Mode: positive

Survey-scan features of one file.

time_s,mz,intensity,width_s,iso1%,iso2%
394,145.963,7.5e1,132,-,-
396,184.996,5.8e1,57,-,-
396,141.001,4.0e1,6,-,-
397,139.996,4.0e1,44,-,-
399,140.960,4.9e1,6,-,-
401,133.984,4.5e1,27,-,-
404,141.967,5.0e1,46,-,-
405,101.973,4.5e1,158,-,-
407,139.999,3.9e1,11,-,-
408,111.025,9.6e1,6,-,-
412,674.349,6.5e1,7,61,-
414,184.998,4.7e1,14,-,-
419,184.996,5.8e1,15,-,-
422,140.998,5.8e1,10,-,-
426,140.961,4.8e1,27,-,-
429,158.971,1.0e2,324,-,-
430,141.971,4.5e1,16,-,-
430,125.973,3.4e1,110,-,-
438,111.025,6.6e1,16,-,-
440,115.971,2.0e2,362,-,-
440,117.968,9.5e1,317,-,-
444,226.193,7.2e1,4,-,-
447,138.988,7.9e1,158,-,-
447,140.999,4.9e1,8,-,-
447,101.972,3.5e1,10,-,-
448,226.195,9.0e1,4,-,-
450,101.514,4.7e1,126,-,-
451,141.967,4.8e1,14,-,-
473,141.004,4.1e1,14,-,-
481,139.999,3.8e1,8,-,-
482,141.965,4.2e1,9,-,-
492,112.023,4.4e1,20,-,-
494,133.984,4.4e1,95,-,-
496,184.997,5.4e1,56,-,-
501,228.208,1.6e2,14,17,-
501,140.961,5.3e1,67,-,-
504,184.998,5.5e1,14,16,-
504,141.968,5.4e1,68,-,-
504,139.995,3.9e1,58,-,-
510,181.131,4.0e1,11,-,-
511,234.111,5.1e1,7,-,-
514,141.004,5.1e1,48,-,-
520,184.995,4.7e1,12,-,-
521,100.514,2.6e2,576,-,-
521,140.961,5.0e1,15,-,-
524,101.971,3.5e1,9,-,-
531,137.973,4.2e1,59,-,-
534,184.997,6.0e1,32,-,-
534,101.974,3.9e1,17,-,-
536,140.960,4.1e1,12,-,-
538,101.971,3.9e1,16,-,-
539,112.023,4.3e1,15,-,-
540,186.980,4.7e1,12,-,-
542,158.974,6.9e1,6,14,-
545,467.247,5.8e1,6,44,-
545,281.117,5.4e1,14,-,-
545,325.062,4.2e1,7,-,-
546,141.004,4.0e1,15,-,-
551,466.247,1.8e2,9,39,-
551,323.063,9.7e1,10,-,-
552,325.057,5.0e1,11,-,-
553,486.129,4.6e1,15,-,-
553,369.193,4.4e1,14,-,-
554,387.198,1.5e3,14,28,5
554,474.274,2.7e2,14,26,-
554,121.072,2.5e2,13,-,-
554,466.250,2.2e2,13,32,-
554,404.229,1.9e2,14,32,-
554,418.245,1.9e2,16,31,6
554,489.131,1.9e2,14,30,43
554,790.427,1.2e2,6,36,-
554,323.059,1.1e2,17,-,-
554,488.290,1.1e2,10,-,-
554,267.139,8.3e1,5,24,-
554,112.023,5.3e1,7,-,-
555,105.076,1.6e2,14,9,-
555,111.025,1.0e2,6,-,-
555,222.063,6.0e1,12,-,-
555,432.262,5.4e1,17,-,-
555,415.156,4.9e1,8,42,-
555,202.999,3.5e1,15,-,-
560,140.961,4.4e1,38,-,-
564,133.983,4.4e1,85,-,-
566,141.968,4.4e1,15,-,-
572,138.989,5.8e1,11,-,-
572,139.996,3.9e1,7,-,-
577,100.018,6.6e1,444,-,-
577,101.016,4.7e1,210,-,-
578,111.025,8.8e1,9,-,-
578,112.023,4.6e1,10,-,-
578,101.972,3.9e1,240,-,-
587,139.999,3.8e1,20,-,-
588,113.972,6.4e1,243,-,-
591,137.973,4.1e1,95,-,-
593,141.969,4.4e1,13,-,-
598,141.967,3.9e1,5,-,-
601,145.963,6.0e1,74,-,-
601,138.989,5.9e1,18,-,-
603,184.996,5.3e1,82,-,-
604,139.996,3.9e1,46,-,-
607,145.961,3.9e1,5,-,-
609,112.024,4.3e1,9,-,-
611,141.006,3.6e1,7,-,-
612,145.964,4.6e1,14,20,-
615,135.126,7.6e1,16,-,-
616,253.232,7.2e1,16,25,-
616,112.022,4.1e1,6,-,-
616,141.001,3.9e1,8,-,-
617,346.312,6.3e1,9,-,-
617,141.967,4.2e1,11,-,-
618,191.191,9.8e1,17,-,-
618,297.257,3.8e1,13,-,-
624,376.329,8.5e1,14,31,-
624,390.342,5.7e1,14,-,-
624,341.288,3.9e1,13,-,-
626,111.025,1.4e2,5,-,-
626,112.023,7.1e1,11,-,-
629,186.982,4.0e1,14,-,-
630,101.514,4.9e1,284,-,-
637,145.963,6.1e1,18,-,-
638,138.988,6.2e1,50,-,-
642,111.025,1.8e2,8,-,-
642,112.023,6.5e1,8,-,-
642,139.996,3.7e1,115,-,-
645,141.970,4.7e1,29,-,-
651,141.966,3.6e1,16,-,-
652,113.972,6.3e1,29,-,-
652,184.996,5.2e1,20,-,-
656,158.970,5.0e1,15,-,-
658,184.997,5.7e1,47,-,-
660,145.960,4.6e1,11,-,-
661,145.965,5.6e1,40,-,-
663,140.999,4.6e1,11,-,-
663,243.900,3.9e1,28,-,-
669,111.025,1.3e2,10,-,-
669,112.022,4.9e1,8,-,-
673,186.985,4.2e1,9,-,-
687,141.969,3.8e1,31,-,-
688,141.003,4.1e1,18,-,-
690,111.025,1.5e2,8,-,-
690,112.023,6.4e1,8,-,-
692,113.972,5.4e1,96,-,-
701,141.003,4.6e1,12,-,-
704,117.968,6.1e1,56,-,-
704,243.898,4.2e1,23,-,-
708,112.022,6.2e1,6,-,-
712,145.963,5.2e1,87,-,-
715,243.897,3.5e1,8,-,-
726,184.998,5.6e1,43,-,-
726,243.900,4.2e1,14,-,-
728,140.998,4.6e1,6,-,-
738,140.998,4.7e1,11,-,-
740,184.999,4.2e1,8,-,-
743,141.004,3.8e1,28,-,-
749,184.996,5.4e1,68,-,-
752,139.995,3.5e1,10,-,-
756,101.016,5.1e1,20,-,-
757,111.025,1.5e2,12,-,-
757,112.023,5.9e1,12,-,-
759,149.033,7.0e1,9,-,-
759,138.988,5.7e1,117,-,-
766,447.274,5.1e1,15,-,-
767,335.276,8.9e1,8,-,-
777,145.965,5.0e1,23,-,-
786,139.995,3.6e1,12,-,-
791,133.982,4.6e1,14,-,-
794,243.898,4.7e1,23,-,-
795,145.964,5.9e1,69,10,-
796,113.971,3.8e1,34,-,-
798,111.025,1.7e2,14,-,-
798,112.023,6.6e1,11,-,-
807,139.997,3.5e1,55,-,-
812,117.969,4.9e1,19,-,-
818,184.997,4.7e1,10,-,-
818,141.004,4.1e1,14,-,-
824,133.984,4.4e1,8,-,-
833,702.577,5.2e1,11,45,29
835,243.900,4.5e1,36,-,-
837,658.544,6.3e1,9,-,-
842,614.521,6.2e1,11,-,-
842,112.024,5.8e1,15,-,-
844,182.973,4.9e1,89,-,-
845,570.491,6.5e1,26,38,-
848,445.147,6.4e1,5,-,-
849,746.602,5.5e1,9,41,20
852,702.578,7.0e1,12,42,-
854,658.545,6.7e1,8,42,-
855,111.025,1.3e2,9,-,-
858,614.517,5.3e1,19,-,-
859,101.078,3.5e1,28,-,-
860,112.023,6.9e1,10,-,-
860,243.898,4.8e1,21,-,-
861,526.466,5.3e1,12,-,-
865,138.985,3.8e1,14,-,-
865,482.431,3.8e1,8,-,-
866,141.001,4.9e1,7,-,-
871,658.550,3.7e1,18,-,-
880,427.405,4.3e1,16,-,-
881,256.277,9.5e1,7,17,-
893,270.294,9.3e1,5,-,-
